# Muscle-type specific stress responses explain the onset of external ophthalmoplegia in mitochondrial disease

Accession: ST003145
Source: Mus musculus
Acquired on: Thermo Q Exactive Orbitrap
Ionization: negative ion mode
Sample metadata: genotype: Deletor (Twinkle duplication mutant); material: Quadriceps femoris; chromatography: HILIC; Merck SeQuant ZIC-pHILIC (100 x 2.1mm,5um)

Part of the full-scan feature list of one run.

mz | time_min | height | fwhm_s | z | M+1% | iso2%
61.005 | 23.06 | 9.3e6 | 12 | - | - | -
60.993 | 23.10 | 1.4e9 | 8 | 1 | 1 | -
60.993 | 23.16 | 1.3e9 | 7 | - | - | -
60.994 | 23.20 | 1.1e7 | 11 | - | - | -
61.006 | 23.20 | 9.3e6 | 10 | - | - | -
60.009 | 23.22 | 5.5e7 | 17 | - | - | -
60.993 | 23.24 | 1.3e9 | 5 | 1 | 1 | 1
60.993 | 23.28 | 1.3e9 | 13 | 1 | 1 | -
61.006 | 23.32 | 9.2e6 | 7 | - | - | -
60.980 | 23.36 | 9.6e6 | 16 | - | - | -
60.009 | 23.42 | 5.4e7 | 8 | 1 | 1 | -
62.997 | 23.42 | 1.1e7 | 17 | - | - | -
60.993 | 23.44 | 1.3e9 | 8 | - | - | -
61.006 | 23.50 | 9.2e6 | 5 | - | - | -
61.005 | 23.52 | 9.7e6 | 5 | - | - | -
61.006 | 23.56 | 9.2e6 | 12 | - | - | -
89.025 | 23.60 | 2.1e7 | 17 | - | - | -
60.993 | 23.62 | 1.3e9 | 12 | 1 | 1 | -
60.993 | 23.68 | 1.3e9 | 5 | 1 | 1 | -
61.006 | 23.80 | 8.8e6 | 13 | - | - | -
60.009 | 23.82 | 5.9e7 | 20 | 1 | 1 | -
60.993 | 23.84 | 1.4e9 | 5 | - | - | -
89.025 | 23.86 | 2.1e7 | 12 | - | - | -
61.006 | 23.96 | 9.7e6 | 5 | - | - | -
